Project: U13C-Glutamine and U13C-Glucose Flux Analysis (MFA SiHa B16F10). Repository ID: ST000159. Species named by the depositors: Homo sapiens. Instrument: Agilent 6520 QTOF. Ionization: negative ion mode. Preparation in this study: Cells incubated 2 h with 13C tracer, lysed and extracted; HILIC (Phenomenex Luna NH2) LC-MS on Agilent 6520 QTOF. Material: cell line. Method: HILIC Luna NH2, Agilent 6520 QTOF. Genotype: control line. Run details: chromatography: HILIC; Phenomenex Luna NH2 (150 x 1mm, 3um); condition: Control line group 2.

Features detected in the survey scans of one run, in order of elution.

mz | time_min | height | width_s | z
465.164 | 0.80 | 1.8e3 | 18 | -
847.637 | 0.80 | 1.5e3 | 76 | -
263.015 | 0.80 | 1.1e3 | 9 | -
212.077 | 0.80 | 1.0e3 | 28 | -
783.654 | 0.82 | 1.3e3 | 73 | -
352.852 | 0.88 | 9.8e2 | 17 | -
261.058 | 0.90 | 1.0e3 | 47 | -
192.069 | 0.92 | 9.8e2 | 27 | -
332.269 | 0.95 | 1.2e3 | 51 | -
345.094 | 0.95 | 9.3e2 | 5 | -
334.143 | 0.97 | 1.2e3 | 35 | -
744.554 | 0.97 | 9.5e2 | 42 | -
285.046 | 0.98 | 1.7e3 | 24 | -
235.181 | 0.98 | 1.4e3 | 74 | -
880.014 | 0.98 | 1.2e3 | 8 | -
465.156 | 1.03 | 1.7e3 | 10 | -
266.150 | 1.03 | 1.2e3 | 70 | -
723.496 | 1.03 | 9.3e2 | 107 | -
345.090 | 1.05 | 1.3e3 | 5 | -
310.901 | 1.08 | 1.0e3 | 51 | -
233.924 | 1.12 | 1.2e3 | 45 | -
210.926 | 1.13 | 2.6e3 | 7 | -
465.164 | 1.13 | 2.0e3 | 16 | 1
263.014 | 1.15 | 1.2e3 | 12 | -
210.924 | 1.18 | 2.5e3 | 67 | -
600.236 | 1.20 | 1.0e3 | 41 | -
156.946 | 1.22 | 1.4e3 | 8 | -
329.092 | 1.22 | 1.1e3 | 44 | -
339.037 | 1.22 | 8.8e2 | 23 | -
367.243 | 1.23 | 1.6e3 | 93 | -
290.062 | 1.27 | 8.9e2 | 53 | -
339.032 | 1.28 | 1.0e3 | 12 | -
635.209 | 1.32 | 1.3e3 | 69 | -
285.046 | 1.33 | 1.8e3 | 41 | -
192.069 | 1.33 | 1.2e3 | 34 | -
291.094 | 1.33 | 8.7e2 | 10 | -
327.027 | 1.35 | 1.0e3 | 72 | -
234.922 | 1.38 | 1.0e3 | 60 | -
272.103 | 1.40 | 1.2e3 | 83 | -
832.635 | 1.42 | 9.2e2 | 56 | -
209.070 | 1.45 | 1.1e3 | 15 | -
418.078 | 1.48 | 1.0e3 | 29 | -
819.615 | 1.52 | 9.5e2 | 25 | -
235.180 | 1.55 | 1.3e3 | 44 | -
143.107 | 1.55 | 1.1e3 | 46 | -
519.111 | 1.57 | 1.1e3 | 76 | -
270.881 | 1.58 | 1.5e3 | 94 | -
407.155 | 1.58 | 1.1e3 | 102 | -
221.056 | 1.58 | 9.3e2 | 7 | -
820.595 | 1.58 | 8.7e2 | 7 | -
289.059 | 1.60 | 2.3e3 | 66 | -
465.158 | 1.63 | 2.1e3 | 42 | -
345.096 | 1.63 | 9.9e2 | 10 | -
209.066 | 1.67 | 1.2e3 | 7 | -
292.891 | 1.72 | 1.9e3 | 46 | -
600.233 | 1.72 | 9.8e2 | 37 | -
289.061 | 1.75 | 2.0e3 | 37 | -
221.052 | 1.78 | 8.7e2 | 10 | -
211.077 | 1.80 | 2.3e3 | 114 | -
406.157 | 1.80 | 2.0e3 | 19 | -
442.134 | 1.80 | 1.8e3 | 99 | -
352.855 | 1.80 | 8.9e2 | 39 | -
329.092 | 1.82 | 2.6e3 | 5 | -
209.069 | 1.82 | 1.1e3 | 19 | -
599.231 | 1.83 | 1.9e3 | 85 | -
699.496 | 1.83 | 1.0e3 | 42 | -
261.056 | 1.85 | 1.3e3 | 41 | -
393.291 | 1.87 | 9.0e2 | 24 | -
227.203 | 1.95 | 1.0e3 | 7 | -
272.100 | 1.98 | 8.8e2 | 14 | -
209.065 | 2.00 | 1.0e3 | 8 | -
290.065 | 2.00 | 8.5e2 | 29 | -
331.099 | 2.02 | 9.2e2 | 8 | -
221.055 | 2.03 | 1.1e3 | 42 | -
306.074 | 2.05 | 9.1e2 | 14 | -
276.050 | 2.05 | 8.9e2 | 19 | -
249.032 | 2.07 | 2.7e3 | 40 | -
325.028 | 2.07 | 2.4e3 | 40 | -
192.069 | 2.07 | 1.2e3 | 18 | -
176.928 | 2.07 | 1.2e3 | 37 | -
339.031 | 2.07 | 1.1e3 | 11 | -
310.901 | 2.07 | 9.4e2 | 29 | -
122.967 | 2.07 | 9.1e2 | 29 | -
196.992 | 2.07 | 9.0e2 | 7 | -
177.042 | 2.08 | 2.1e3 | 56 | -
292.889 | 2.10 | 1.9e3 | 34 | -
334.145 | 2.10 | 1.4e3 | 10 | -
285.046 | 2.12 | 1.5e3 | 25 | -
331.104 | 2.12 | 1.4e3 | 14 | -
202.054 | 2.12 | 1.2e3 | 21 | -
327.026 | 2.12 | 1.2e3 | 27 | -
234.924 | 2.12 | 9.6e2 | 20 | -
174.955 | 2.13 | 2.6e3 | 114 | -
275.106 | 2.13 | 2.4e3 | 112 | -
61.989 | 2.13 | 1.2e3 | 28 | -
254.961 | 2.13 | 1.1e3 | 11 | -
194.939 | 2.15 | 2.7e3 | 96 | -
274.053 | 2.15 | 2.0e3 | 32 | -
176.981 | 2.15 | 1.6e3 | 20 | -
291.102 | 2.15 | 1.3e3 | 26 | -
233.924 | 2.15 | 1.2e3 | 31 | -
288.067 | 2.15 | 1.1e3 | 15 | -
339.035 | 2.17 | 1.3e3 | 13 | -
219.174 | 2.17 | 1.3e3 | 20 | -
254.957 | 2.20 | 1.3e3 | 17 | -
388.138 | 2.20 | 9.8e2 | 23 | -
192.068 | 2.22 | 1.1e3 | 8 | -
347.094 | 2.22 | 1.1e3 | 27 | -
388.146 | 2.22 | 8.7e2 | 12 | -
304.063 | 2.23 | 1.3e3 | 20 | -
94.981 | 2.23 | 1.2e3 | 17 | -
175.161 | 2.23 | 8.6e2 | 77 | -
345.090 | 2.25 | 2.4e3 | 23 | -
186.973 | 2.25 | 2.1e3 | 29 | -
318.148 | 2.25 | 1.6e3 | 35 | -
334.141 | 2.25 | 1.2e3 | 16 | -
432.265 | 2.25 | 1.2e3 | 6 | -
389.123 | 2.25 | 1.1e3 | 23 | -
277.119 | 2.27 | 9.0e2 | 42 | -
263.006 | 2.27 | 8.5e2 | 7 | -
446.193 | 2.28 | 1.4e3 | 19 | -
138.941 | 2.28 | 1.2e3 | 41 | -
178.087 | 2.30 | 1.7e3 | 25 | -
150.935 | 2.30 | 1.4e3 | 26 | -
361.190 | 2.30 | 9.7e2 | 21 | -
174.060 | 2.32 | 1.1e3 | 8 | -
339.039 | 2.32 | 9.0e2 | 17 | -
253.020 | 2.33 | 1.9e3 | 56 | -
152.930 | 2.33 | 9.2e2 | 6 | -
192.069 | 2.35 | 1.1e3 | 22 | -
286.910 | 2.37 | 1.7e3 | 9 | -
263.099 | 2.38 | 1.1e3 | 25 | -
168.962 | 2.38 | 8.9e2 | 35 | -
637.213 | 2.40 | 9.6e2 | 8 | -
293.053 | 2.40 | 8.4e2 | 12 | -
389.306 | 2.43 | 2.4e3 | 21 | -
329.286 | 2.43 | 9.7e2 | 19 | -
210.919 | 2.45 | 1.9e3 | 32 | -
793.310 | 2.45 | 1.2e3 | 16 | 1
223.029 | 2.47 | 1.7e3 | 16 | -
405.301 | 2.47 | 1.3e3 | 14 | -
386.816 | 2.47 | 9.7e2 | 24 | -
152.933 | 2.47 | 8.7e2 | 15 | -
313.077 | 2.48 | 1.7e3 | 17 | -
270.881 | 2.48 | 1.2e3 | 6 | -
846.638 | 2.48 | 1.1e3 | 10 | -
677.548 | 2.50 | 2.6e3 | 17 | 1
407.158 | 2.50 | 1.5e3 | 22 | -
551.343 | 2.50 | 1.2e3 | 18 | -
636.207 | 2.50 | 1.0e3 | 14 | -
401.326 | 2.50 | 1.0e3 | 13 | 1
533.389 | 2.50 | 9.1e2 | 16 | -
239.060 | 2.52 | 2.1e3 | 15 | -
165.041 | 2.52 | 1.9e3 | 15 | -
701.590 | 2.52 | 1.9e3 | 15 | 1
628.519 | 2.52 | 1.3e3 | 18 | -
388.814 | 2.52 | 9.2e2 | 79 | -
641.571 | 2.53 | 2.2e3 | 15 | 1
272.101 | 2.53 | 1.5e3 | 17 | -
233.155 | 2.53 | 1.4e3 | 13 | -
286.097 | 2.53 | 8.9e2 | 11 | -
281.248 | 2.55 | 1.4e3 | 17 | -
325.028 | 2.55 | 1.3e3 | 7 | -
519.111 | 2.55 | 1.3e3 | 20 | -
682.583 | 2.55 | 1.2e3 | 17 | -
684.596 | 2.55 | 1.1e3 | 19 | -
354.853 | 2.55 | 9.5e2 | 29 | -
587.336 | 2.55 | 9.0e2 | 15 | -
555.345 | 2.57 | 1.8e3 | 17 | -
212.076 | 2.57 | 1.5e3 | 20 | -
552.337 | 2.57 | 1.3e3 | 19 | -
359.118 | 2.57 | 1.1e3 | 21 | -
435.238 | 2.57 | 9.3e2 | 11 | -
583.367 | 2.58 | 2.4e3 | 17 | 1
93.035 | 2.58 | 1.9e3 | 17 | -
540.348 | 2.58 | 8.5e2 | 9 | -
479.175 | 2.60 | 1.7e3 | 18 | -
192.902 | 2.60 | 1.2e3 | 70 | -
566.375 | 2.60 | 1.0e3 | 17 | -
295.052 | 2.60 | 1.0e3 | 8 | -
444.130 | 2.60 | 9.4e2 | 33 | -
236.180 | 2.60 | 8.4e2 | 9 | -
289.060 | 2.62 | 2.5e3 | 53 | -
556.331 | 2.62 | 2.2e3 | 16 | -
635.207 | 2.62 | 1.9e3 | 48 | 1
736.136 | 2.62 | 1.7e3 | 14 | 1
409.241 | 2.62 | 1.4e3 | 30 | -
625.504 | 2.62 | 1.3e3 | 21 | -
568.365 | 2.62 | 8.6e2 | 15 | -
253.218 | 2.62 | 8.4e2 | 14 | -
557.346 | 2.63 | 2.4e3 | 16 | 1
367.243 | 2.63 | 2.3e3 | 26 | 1
492.343 | 2.63 | 1.2e3 | 9 | -
176.930 | 2.63 | 9.0e2 | 51 | -
538.348 | 2.63 | 8.9e2 | 16 | -
994.939 | 2.63 | 8.6e2 | 15 | -
582.356 | 2.65 | 2.4e3 | 14 | -
270.879 | 2.65 | 1.1e3 | 12 | -
121.031 | 2.65 | 9.8e2 | 15 | -
125.035 | 2.65 | 9.3e2 | 17 | -
442.135 | 2.67 | 2.0e3 | 69 | -
134.045 | 2.67 | 1.0e3 | 13 | -
336.898 | 2.68 | 1.5e3 | 51 | -
846.628 | 2.68 | 1.1e3 | 26 | 1
958.976 | 2.68 | 9.9e2 | 12 | -
435.081 | 2.68 | 9.2e2 | 12 | -
325.031 | 2.70 | 1.8e3 | 60 | -
305.081 | 2.70 | 9.0e2 | 12 | -
374.142 | 2.70 | 8.6e2 | 6 | -
666.058 | 2.72 | 2.7e3 | 15 | -
270.881 | 2.72 | 1.6e3 | 36 | -
326.031 | 2.72 | 1.3e3 | 17 | -
258.922 | 2.75 | 9.4e2 | 25 | -
138.942 | 2.75 | 9.2e2 | 10 | -
253.023 | 2.75 | 9.2e2 | 10 | -
880.016 | 2.77 | 1.3e3 | 6 | -
192.906 | 2.77 | 1.1e3 | 11 | -
254.959 | 2.77 | 9.4e2 | 54 | -
386.819 | 2.77 | 8.5e2 | 23 | -
374.135 | 2.77 | 8.4e2 | 9 | -
210.922 | 2.78 | 2.3e3 | 11 | -
667.061 | 2.78 | 1.4e3 | 15 | 1
227.085 | 2.78 | 9.2e2 | 13 | -
254.906 | 2.78 | 9.1e2 | 67 | -
167.065 | 2.82 | 1.7e3 | 18 | -
261.056 | 2.83 | 1.3e3 | 25 | -
286.910 | 2.83 | 1.3e3 | 20 | -
274.053 | 2.85 | 8.5e2 | 30 | -
465.165 | 2.87 | 1.7e3 | 11 | -
473.281 | 2.87 | 1.0e3 | 16 | 1
818.592 | 2.87 | 8.4e2 | 26 | -
286.912 | 2.88 | 1.1e3 | 48 | -
245.077 | 2.90 | 2.5e3 | 12 | -
281.053 | 2.90 | 2.2e3 | 22 | 1
212.077 | 2.90 | 1.0e3 | 57 | -
286.102 | 2.90 | 8.8e2 | 20 | -
867.516 | 2.92 | 2.2e3 | 19 | 1
112.051 | 2.92 | 1.7e3 | 17 | -
209.068 | 2.92 | 1.1e3 | 13 | -
227.089 | 2.92 | 9.2e2 | 7 | -
871.527 | 2.93 | 1.1e3 | 17 | 1
352.855 | 2.93 | 9.0e2 | 45 | -
395.247 | 2.95 | 2.0e3 | 14 | 1
439.272 | 2.95 | 1.1e3 | 18 | -
326.036 | 2.95 | 9.5e2 | 9 | -
433.142 | 2.95 | 8.5e2 | 18 | -
351.219 | 2.97 | 2.4e3 | 15 | 1
285.046 | 2.97 | 1.2e3 | 27 | -
335.225 | 2.98 | 2.8e3 | 11 | -
281.106 | 2.98 | 1.8e3 | 30 | -
463.289 | 2.98 | 9.5e2 | 7 | -
841.506 | 2.98 | 8.8e2 | 13 | 1
615.454 | 2.98 | 8.4e2 | 22 | -
176.982 | 3.00 | 1.8e3 | 97 | -
381.232 | 3.02 | 2.1e3 | 18 | -
210.919 | 3.02 | 1.8e3 | 11 | -
233.048 | 3.02 | 1.5e3 | 25 | -
469.283 | 3.02 | 1.4e3 | 11 | -
115.076 | 3.02 | 1.2e3 | 32 | -
846.615 | 3.02 | 1.1e3 | 19 | -
367.226 | 3.03 | 2.2e3 | 12 | -
762.553 | 3.03 | 1.9e3 | 16 | -
467.149 | 3.03 | 9.9e2 | 19 | 1
825.537 | 3.03 | 8.7e2 | 15 | 1
735.535 | 3.05 | 2.5e3 | 21 | 1
588.438 | 3.05 | 9.8e2 | 21 | -
323.189 | 3.07 | 2.2e3 | 18 | 1
397.226 | 3.07 | 1.6e3 | 17 | -
425.257 | 3.07 | 1.3e3 | 16 | -
250.144 | 3.07 | 1.1e3 | 14 | -
823.536 | 3.07 | 1.0e3 | 27 | -
614.454 | 3.08 | 1.7e3 | 21 | 1
485.288 | 3.08 | 8.8e2 | 13 | -
263.096 | 3.10 | 2.3e3 | 15 | -
259.111 | 3.10 | 1.8e3 | 24 | -
465.156 | 3.10 | 1.6e3 | 7 | -
660.842 | 3.10 | 1.2e3 | 13 | -
258.920 | 3.10 | 1.1e3 | 55 | -
455.268 | 3.10 | 9.2e2 | 9 | -
199.092 | 3.12 | 2.3e3 | 24 | -
349.207 | 3.12 | 2.0e3 | 9 | -
233.045 | 3.12 | 1.5e3 | 6 | -
326.031 | 3.12 | 1.4e3 | 41 | -
233.081 | 3.12 | 9.8e2 | 6 | -
526.292 | 3.12 | 9.8e2 | 17 | -
795.528 | 3.12 | 8.5e2 | 25 | -
464.312 | 3.13 | 2.0e3 | 18 | -
388.150 | 3.13 | 1.2e3 | 15 | -
441.252 | 3.13 | 1.1e3 | 21 | -
292.889 | 3.13 | 1.0e3 | 33 | -
411.245 | 3.13 | 9.5e2 | 13 | -
821.534 | 3.15 | 1.8e3 | 20 | 1
439.113 | 3.17 | 1.3e3 | 17 | -
270.880 | 3.17 | 1.1e3 | 23 | -
467.306 | 3.18 | 1.8e3 | 15 | 1
462.300 | 3.18 | 1.6e3 | 16 | -
524.277 | 3.18 | 1.2e3 | 16 | 1
249.031 | 3.20 | 2.2e3 | 28 | -
846.627 | 3.22 | 9.7e2 | 15 | -
498.261 | 3.22 | 9.0e2 | 17 | -
418.078 | 3.22 | 8.7e2 | 31 | -
749.548 | 3.23 | 1.9e3 | 23 | 1
177.041 | 3.23 | 1.6e3 | 49 | -
492.344 | 3.25 | 2.7e3 | 17 | 1
325.035 | 3.25 | 1.4e3 | 8 | -
307.171 | 3.25 | 1.2e3 | 9 | -
326.035 | 3.25 | 1.0e3 | 6 | -
437.277 | 3.25 | 9.6e2 | 4 | -
156.946 | 3.27 | 1.4e3 | 33 | -
274.056 | 3.27 | 1.1e3 | 36 | -
352.852 | 3.27 | 1.0e3 | 14 | -
748.565 | 3.28 | 1.7e3 | 16 | -
272.103 | 3.30 | 1.3e3 | 48 | -
452.275 | 3.30 | 1.1e3 | 14 | -
151.058 | 3.30 | 9.3e2 | 7 | -
465.163 | 3.32 | 1.9e3 | 14 | 1
263.096 | 3.33 | 2.4e3 | 19 | -
249.035 | 3.33 | 2.3e3 | 7 | -
261.058 | 3.33 | 1.2e3 | 32 | -
820.556 | 3.33 | 8.5e2 | 14 | -
223.097 | 3.37 | 1.6e3 | 16 | -
748.549 | 3.37 | 1.4e3 | 7 | -
407.161 | 3.37 | 1.1e3 | 10 | -
186.974 | 3.37 | 1.0e3 | 13 | -
275.165 | 3.37 | 1.0e3 | 17 | -
760.555 | 3.37 | 8.4e2 | 6 | -
880.021 | 3.38 | 1.3e3 | 51 | -
233.049 | 3.40 | 1.4e3 | 11 | -
637.207 | 3.40 | 1.1e3 | 36 | -
636.211 | 3.40 | 9.2e2 | 76 | -
465.159 | 3.42 | 1.6e3 | 7 | -
769.600 | 3.43 | 9.6e2 | 9 | -
652.472 | 3.45 | 1.1e3 | 14 | 1
719.487 | 3.47 | 1.2e3 | 25 | 1
738.533 | 3.47 | 1.1e3 | 32 | -
652.467 | 3.47 | 9.6e2 | 19 | 1
745.506 | 3.48 | 1.3e3 | 24 | 1
798.551 | 3.48 | 1.1e3 | 29 | 1
281.110 | 3.48 | 9.2e2 | 13 | -
418.072 | 3.48 | 8.9e2 | 12 | -
723.498 | 3.48 | 8.8e2 | 44 | -
285.044 | 3.50 | 1.3e3 | 12 | -
768.589 | 3.50 | 8.7e2 | 15 | -
642.486 | 3.52 | 1.6e3 | 27 | 1
638.452 | 3.52 | 1.5e3 | 22 | -
286.099 | 3.52 | 9.2e2 | 34 | -
797.547 | 3.53 | 1.9e3 | 26 | -
325.030 | 3.53 | 1.1e3 | 18 | -
725.510 | 3.53 | 1.1e3 | 66 | 1
309.278 | 3.53 | 9.1e2 | 7 | -
207.134 | 3.55 | 2.7e3 | 16 | 1
151.061 | 3.55 | 2.1e3 | 12 | -
737.534 | 3.55 | 2.1e3 | 31 | -
465.166 | 3.55 | 1.5e3 | 9 | -
701.557 | 3.55 | 1.2e3 | 30 | -
677.480 | 3.55 | 1.1e3 | 14 | -
311.292 | 3.55 | 1.1e3 | 21 | -
769.598 | 3.57 | 1.2e3 | 9 | 1
745.515 | 3.57 | 1.1e3 | 9 | -
687.543 | 3.58 | 2.7e3 | 27 | 1
156.077 | 3.58 | 2.4e3 | 27 | -
328.236 | 3.58 | 1.8e3 | 19 | -
195.068 | 3.58 | 1.6e3 | 7 | -
739.532 | 3.58 | 1.3e3 | 22 | -
769.587 | 3.58 | 1.2e3 | 29 | 1
282.038 | 3.58 | 9.3e2 | 9 | -
308.189 | 3.60 | 1.4e3 | 14 | -
519.111 | 3.60 | 1.0e3 | 39 | -
361.007 | 3.62 | 2.0e3 | 33 | -
329.247 | 3.62 | 1.8e3 | 9 | -
303.232 | 3.62 | 1.5e3 | 16 | 1
740.539 | 3.62 | 1.1e3 | 12 | -
288.061 | 3.62 | 9.4e2 | 21 | -
767.585 | 3.63 | 1.8e3 | 32 | -
399.114 | 3.63 | 1.7e3 | 35 | -
120.038 | 3.63 | 1.6e3 | 110 | -
230.999 | 3.65 | 1.9e3 | 9 | -
367.241 | 3.67 | 1.1e3 | 15 | -
843.571 | 3.68 | 1.2e3 | 11 | -
301.216 | 3.68 | 1.2e3 | 13 | -
209.077 | 3.70 | 1.4e3 | 6 | -
272.101 | 3.70 | 1.2e3 | 23 | -
789.562 | 3.70 | 8.6e2 | 11 | -
282.032 | 3.70 | 8.4e2 | 15 | -
788.544 | 3.72 | 1.2e3 | 35 | -
263.099 | 3.72 | 1.1e3 | 16 | -
325.181 | 3.72 | 9.3e2 | 14 | -
756.548 | 3.73 | 2.2e3 | 25 | -
465.168 | 3.73 | 1.6e3 | 6 | -
791.551 | 3.73 | 1.3e3 | 38 | 1
282.037 | 3.73 | 8.7e2 | 17 | -
1022.664 | 3.73 | 8.4e2 | 29 | -
379.248 | 3.75 | 2.6e3 | 19 | 1
757.551 | 3.77 | 1.8e3 | 23 | -
759.556 | 3.77 | 1.8e3 | 25 | -
727.517 | 3.77 | 9.2e2 | 42 | -
769.596 | 3.77 | 8.7e2 | 9 | -
368.116 | 3.78 | 2.4e3 | 21 | -
261.252 | 3.78 | 1.8e3 | 16 | -
467.313 | 3.78 | 1.0e3 | 21 | -
